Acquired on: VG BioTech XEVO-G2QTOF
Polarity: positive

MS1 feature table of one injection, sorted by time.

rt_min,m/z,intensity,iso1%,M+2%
11.01,795.245,3.8e2,-,-
11.01,394.355,2.6e2,-,-
11.01,487.301,1.8e2,-,-
11.03,715.186,3.1e2,-,-
11.03,279.159,3.1e2,-,-
11.03,503.346,2.3e2,-,-
11.03,599.626,2.1e2,-,-
11.03,325.209,1.6e2,-,-
11.03,679.452,1.5e2,-,-
11.03,678.473,1.3e2,56,-
11.04,282.255,2.9e2,-,-
11.04,591.387,2.6e2,-,-
11.04,542.255,2.2e2,-,-
11.04,179.063,1.9e2,-,-
11.04,242.282,1.8e2,-,-
11.04,563.194,1.4e2,-,-
11.06,295.228,3.0e2,-,-
11.06,542.266,2.5e2,-,-
11.06,185.113,1.2e2,-,-
11.07,235.180,3.9e2,-,-
11.07,927.253,1.7e2,-,-
11.07,722.515,1.6e2,-,-
11.07,377.315,1.6e2,-,-
11.07,635.449,1.3e2,-,-
11.08,187.124,2.6e2,-,-
11.08,345.248,2.1e2,-,-
11.08,102.092,1.4e2,-,-
11.09,309.225,3.0e2,-,-
11.09,284.329,2.5e2,-,-
11.09,235.133,2.3e2,-,-
11.09,715.194,2.2e2,-,-
11.09,150.934,1.8e2,-,-
11.09,199.177,1.6e2,-,-
11.09,104.108,1.3e2,-,-
11.09,198.185,1.3e2,-,-
11.09,307.188,1.3e2,-,-
11.09,245.114,1.2e2,-,-
11.09,291.196,1.1e2,-,-
11.13,142.097,3.9e2,-,-
11.13,254.155,3.7e2,-,-
11.14,136.023,2.4e2,-,-
11.14,354.343,2.3e2,-,-
11.14,242.286,2.1e2,-,-
11.14,191.961,1.8e2,-,-
11.15,195.122,2.3e2,-,-
11.15,301.175,1.1e2,-,-
11.16,235.185,3.3e2,-,-
11.16,100.074,1.8e2,-,-
11.16,239.154,1.3e2,-,-
11.17,354.417,3.3e2,-,-
11.17,236.965,1.8e2,-,-
11.17,590.428,1.3e2,-,-
11.17,104.106,3.6e2,-,-
11.17,235.174,3.5e2,-,-
11.17,189.961,2.7e2,-,-
11.17,309.229,1.9e2,-,-
11.17,169.083,1.6e2,-,-
11.17,59.060,1.5e2,-,-
11.18,658.506,1.7e2,-,-
11.18,590.390,1.4e2,-,-
11.19,716.553,2.7e2,-,-
11.19,182.188,2.3e2,-,-
11.19,760.588,2.2e2,-,-
11.19,377.320,1.6e2,-,-
11.20,148.935,1.7e2,-,-
11.20,598.631,1.4e2,-,-
11.20,656.536,1.2e2,-,-
11.20,281.297,1.2e2,-,-
11.21,672.541,3.1e2,32,-
11.21,309.207,2.2e2,-,-
11.21,235.137,2.1e2,-,-
11.21,804.611,1.9e2,-,-
11.21,184.986,1.5e2,-,-
11.22,584.477,3.9e2,-,-
11.22,251.189,3.1e2,-,-
11.22,326.383,2.0e2,-,-
11.22,182.193,2.0e2,-,-
11.22,111.090,1.3e2,-,-
11.22,649.426,1.3e2,-,-
11.22,927.262,1.1e2,-,-
11.22,309.199,1.1e2,-,-
11.23,540.453,3.3e2,-,-
11.23,169.087,2.0e2,-,-
11.23,103.956,1.9e2,-,-
11.23,391.338,1.6e2,-,-
11.23,702.532,1.5e2,-,-
11.23,133.085,1.3e2,-,-
11.23,480.431,1.1e2,-,-
11.26,254.158,3.4e2,-,-
11.26,571.350,2.3e2,-,-
11.26,151.094,2.0e2,-,-
11.26,237.146,1.8e2,-,-
11.26,239.151,1.6e2,-,-
11.26,473.317,1.5e2,-,-
11.27,628.499,3.4e2,51,-
11.27,293.214,2.8e2,-,-
11.27,672.510,2.1e2,-,-
11.27,568.482,1.8e2,-,-
11.27,452.400,1.5e2,-,-
11.27,524.449,1.3e2,-,-
11.27,89.061,1.1e2,-,-
11.28,234.964,3.5e2,-,-
11.28,391.290,2.8e2,-,-
11.28,112.087,2.1e2,-,-
11.28,587.342,1.6e2,-,-
11.28,242.274,1.3e2,-,-
11.29,295.214,1.9e2,-,-
11.30,251.183,2.8e2,-,-
11.30,195.125,1.6e2,-,-
11.30,242.291,1.5e2,-,-
11.30,347.177,1.2e2,-,-
11.31,422.310,2.6e2,-,-
11.31,355.421,1.9e2,-,-
11.31,517.332,1.6e2,-,-
11.32,182.190,2.2e2,-,-
11.33,129.067,1.2e2,-,-
11.34,254.152,3.2e2,-,-
11.34,391.278,3.1e2,-,-
11.34,284.330,2.7e2,-,-
11.34,293.198,1.2e2,-,-
11.34,496.423,1.2e2,-,-
11.34,297.249,1.8e2,-,-
11.34,343.235,1.7e2,-,-
11.34,804.594,1.4e2,-,-
11.34,345.243,1.4e2,-,-
11.34,108.903,1.1e2,-,-
11.35,279.229,3.6e2,-,-
11.35,326.375,1.7e2,-,-
11.35,374.287,1.4e2,-,-
11.35,482.412,1.2e2,-,-
11.36,142.095,3.3e2,-,-
11.36,86.078,1.9e2,-,-
11.36,509.239,1.9e2,-,-
11.36,355.414,1.8e2,-,-
11.36,453.265,1.7e2,-,-
11.36,488.297,1.7e2,-,-
11.39,111.092,2.5e2,-,-
11.39,293.210,2.3e2,-,-
11.39,195.120,2.3e2,-,-
11.39,297.241,2.2e2,-,-
11.39,279.235,2.0e2,-,-
11.39,793.272,1.5e2,-,-
11.40,571.332,2.8e2,-,-
11.40,102.076,2.2e2,-,-
11.40,608.297,1.4e2,-,-
11.41,104.107,3.4e2,-,-
11.41,136.020,2.3e2,-,-
11.41,279.101,2.2e2,-,-
11.41,149.018,1.4e2,-,-
11.42,169.087,2.8e2,-,-
11.42,355.404,2.3e2,-,-
11.42,111.018,1.9e2,-,-
11.43,531.406,2.8e2,-,-
11.43,170.094,2.2e2,-,-
11.43,195.127,1.7e2,-,-
11.43,189.959,1.7e2,-,-
11.43,235.135,1.5e2,-,-
11.43,607.276,1.4e2,-,-
11.43,598.648,1.1e2,-,-
11.45,339.350,3.2e2,-,-
11.45,242.288,3.1e2,-,-
11.45,571.338,2.6e2,40,-
11.45,391.291,2.3e2,-,-
11.45,516.330,2.1e2,-,-
11.45,184.986,1.8e2,-,-
11.45,309.225,1.6e2,-,-
11.45,279.086,1.5e2,-,-
11.45,788.621,1.3e2,-,-
11.45,251.198,1.2e2,-,-
11.45,239.151,1.1e2,-,-
11.45,251.190,2.7e2,-,-
11.45,793.232,2.6e2,-,-
11.45,103.130,1.7e2,-,-
11.45,284.327,1.4e2,-,-
11.45,100.075,1.2e2,-,-
11.46,297.238,1.8e2,-,-
11.47,289.143,1.6e2,-,-
11.47,693.461,1.2e2,-,-
11.48,284.333,2.4e2,-,-
11.49,236.138,3.3e2,-,-
11.49,104.108,2.3e2,-,-
11.49,295.214,2.3e2,-,-
11.49,100.114,1.4e2,-,-
11.50,436.343,3.3e2,-,-
11.50,189.962,2.3e2,-,-
11.51,941.634,2.4e2,-,-
11.51,326.370,1.1e2,-,-
11.54,171.142,3.1e2,-,-
11.54,124.084,2.4e2,-,-
11.54,71.085,2.2e2,-,-
11.54,430.249,2.1e2,-,-
11.54,429.257,1.7e2,-,-
11.54,295.231,1.5e2,-,-
11.55,187.128,2.6e2,-,-
11.55,834.635,2.2e2,-,-
11.55,195.122,2.0e2,-,-
11.55,773.625,1.4e2,-,-
11.55,237.144,1.4e2,-,-
11.56,877.676,1.8e2,-,-
11.56,102.091,1.7e2,-,-
11.56,289.135,1.5e2,-,-
11.57,832.658,3.6e2,76,-
11.57,728.580,2.7e2,67,-
11.57,941.604,1.9e2,-,-
11.57,309.231,1.5e2,-,-
11.57,293.218,1.2e2,-,-
11.57,817.660,1.1e2,-,-
11.59,772.612,3.3e2,25,-
11.59,596.504,2.8e2,-,-
11.59,640.527,2.8e2,-,-
11.59,816.623,2.6e2,-,-
11.59,942.631,1.6e2,-,-
11.59,309.220,1.2e2,-,-
11.60,722.505,3.7e2,-,-
11.60,745.594,2.9e2,-,-
11.60,684.565,2.8e2,-,-
11.60,79.023,2.5e2,-,-
11.60,640.548,2.0e2,-,-
11.60,507.431,1.9e2,-,-
11.60,596.518,1.7e2,-,-
11.62,508.450,3.2e2,-,-
11.62,767.529,2.6e2,-,-
11.63,679.463,3.7e2,-,-
11.63,684.559,2.8e2,-,-
11.63,464.418,2.5e2,-,-
11.63,419.371,1.5e2,-,-
11.67,187.124,2.2e2,-,-
11.67,309.207,1.6e2,-,-
11.67,111.094,1.4e2,-,-
11.67,235.140,1.4e2,-,-
11.67,463.403,1.4e2,-,-
11.67,233.081,1.7e2,-,-
11.67,103.956,1.6e2,-,-
11.68,552.466,2.2e2,-,-
11.68,899.576,1.7e2,-,-
11.68,347.183,1.6e2,-,-
11.68,279.230,1.3e2,-,-
11.68,723.470,1.3e2,-,-
11.68,767.495,1.2e2,-,-
11.68,60.045,1.2e2,-,-
11.69,355.414,1.5e2,-,-
11.69,413.302,1.5e2,-,-
11.69,766.534,1.5e2,-,-
11.69,284.338,1.5e2,-,-
11.69,102.078,1.4e2,-,-
11.70,656.536,3.5e2,-,-
11.70,480.432,2.2e2,-,-
11.70,464.428,2.2e2,-,-
11.70,104.108,2.0e2,-,-
11.70,363.160,1.3e2,-,-
11.70,899.602,1.3e2,-,-
11.70,854.574,3.6e2,-,-
11.70,245.119,3.2e2,-,-
11.70,788.610,3.1e2,-,-
11.70,569.480,1.9e2,-,-
11.70,596.501,1.6e2,-,-
11.70,764.512,1.5e2,-,-
11.70,525.223,1.3e2,-,-
11.70,284.324,1.3e2,-,-
11.70,502.356,1.3e2,-,-
11.71,854.563,3.8e2,-,-
11.71,191.961,2.2e2,-,-
11.71,767.511,1.4e2,-,-
11.71,135.080,1.2e2,-,-
11.72,897.593,3.6e2,-,-
11.72,663.453,3.3e2,-,-
11.72,708.510,2.8e2,-,-
11.72,420.315,2.3e2,-,-
11.72,170.095,2.3e2,-,-
11.72,532.353,2.1e2,-,-
11.72,151.096,1.7e2,-,-
11.72,927.246,1.4e2,-,-
11.72,353.213,1.4e2,-,-
11.72,184.990,1.3e2,-,-
11.73,279.092,3.5e2,-,-
11.73,766.521,3.3e2,-,-
11.73,457.322,2.1e2,-,-
11.73,429.239,2.0e2,-,-
11.73,326.376,1.8e2,-,-
11.73,501.345,1.7e2,-,-
11.73,102.073,1.3e2,-,-
11.74,420.325,2.5e2,-,-
11.74,663.471,2.2e2,-,-
11.74,457.262,1.8e2,-,-
11.74,833.638,1.6e2,-,-
11.74,295.228,2.5e2,-,-
11.74,112.087,2.2e2,-,-
11.74,637.421,2.0e2,-,-
11.74,284.333,2.0e2,-,-
11.74,392.291,1.6e2,-,-
11.74,722.495,1.6e2,-,-
11.74,129.065,1.5e2,-,-
11.75,898.586,1.6e2,-,-
11.75,365.181,1.3e2,-,-
11.75,701.414,1.2e2,-,-
11.75,275.128,1.2e2,-,-
11.76,351.198,2.5e2,-,-
11.76,237.148,2.0e2,-,-
11.76,103.130,1.6e2,-,-
11.76,413.170,1.4e2,-,-
11.77,289.141,3.3e2,-,-
11.77,149.026,2.5e2,-,-
11.77,279.097,2.4e2,-,-
11.77,657.531,1.9e2,-,-
11.77,509.328,1.6e2,-,-
11.77,941.623,1.3e2,-,-
11.77,509.311,1.3e2,-,-
11.78,189.962,2.3e2,-,-
11.78,356.279,1.4e2,-,-
11.78,876.670,1.1e2,-,-
11.81,295.221,2.0e2,-,-
11.81,637.400,3.5e2,-,-
11.81,251.188,2.4e2,-,-
11.81,677.457,2.2e2,-,-
11.81,365.162,1.9e2,-,-
11.82,182.186,2.4e2,-,-
11.82,111.020,2.2e2,-,-
11.82,525.243,1.9e2,-,-
11.82,158.153,1.1e2,-,-
11.83,793.243,2.4e2,-,-
11.83,233.075,1.9e2,-,-
11.84,187.126,3.0e2,-,-
11.84,104.106,2.0e2,-,-
11.84,277.991,1.2e2,-,-
11.84,391.288,2.2e2,-,-
11.84,363.157,1.6e2,-,-
11.85,777.485,1.5e2,-,-
11.85,321.129,1.3e2,-,-
11.85,112.018,1.2e2,-,-
11.86,353.208,1.6e2,-,-
11.86,587.360,1.4e2,-,-
11.87,170.096,2.8e2,-,-
11.87,207.162,2.6e2,-,-
11.87,111.091,1.9e2,-,-
11.87,342.300,1.2e2,-,-
11.88,279.087,1.9e2,-,-
11.88,349.182,1.6e2,-,-
11.88,237.150,1.4e2,-,-
11.88,295.227,2.3e2,-,-
11.88,104.109,2.0e2,-,-
11.88,142.100,1.2e2,-,-
11.88,235.135,1.2e2,-,-
11.89,321.316,2.7e2,-,-
11.89,367.182,1.8e2,-,-
11.89,103.954,1.8e2,-,-
11.89,102.092,1.5e2,-,-
11.89,809.549,1.4e2,-,-
11.90,433.327,2.5e2,-,-
11.90,129.064,1.5e2,-,-
11.90,154.141,1.3e2,-,-
11.94,116.108,1.7e2,-,-
11.94,969.642,1.7e2,-,-
11.94,275.122,1.4e2,-,-
11.94,399.183,1.3e2,-,-
11.95,289.142,3.6e2,-,-
11.95,191.960,1.7e2,-,-
11.96,182.190,3.1e2,-,-
11.96,251.187,3.0e2,-,-
11.96,351.193,1.9e2,-,-
11.96,882.621,1.6e2,-,-
11.97,235.179,3.4e2,-,-
11.97,882.584,2.4e2,-,-
11.97,284.336,2.2e2,-,-
11.97,187.124,2.2e2,-,-
11.97,312.328,1.2e2,-,-
11.97,334.049,1.2e2,-,-
11.98,926.617,3.0e2,-,-
11.98,969.656,2.3e2,-,-
11.99,861.680,2.6e2,-,-
11.99,809.536,1.5e2,-,-
11.99,904.681,1.5e2,-,-
11.99,236.148,1.4e2,-,-
11.99,926.654,1.1e2,-,-
11.99,284.322,1.1e2,-,-
12.00,882.602,4.0e2,49,-
12.00,860.683,2.5e2,-,-
12.00,273.168,1.8e2,-,-
12.00,103.132,1.7e2,-,-
12.00,279.232,1.5e2,-,-
12.00,816.621,1.2e2,-,-
12.01,171.142,1.9e2,-,-
12.02,772.606,3.9e2,-,-
12.02,860.668,3.6e2,-,-
12.02,706.508,3.5e2,47,-
12.02,254.153,2.9e2,-,-
12.02,365.169,1.9e2,-,-
12.02,111.020,1.8e2,-,-
12.02,707.485,1.6e2,-,-
12.02,927.621,1.3e2,-,-
12.02,927.241,1.2e2,-,-
12.02,809.524,1.1e2,-,-
12.02,853.559,1.1e2,-,-
12.02,816.648,2.7e2,-,-
12.02,279.098,1.9e2,23,-
12.02,617.455,1.9e2,-,-
12.02,349.181,1.5e2,-,-
12.02,668.559,1.2e2,-,-
12.02,773.588,1.2e2,-,-
12.02,525.219,1.2e2,-,-
12.02,297.243,1.1e2,-,-
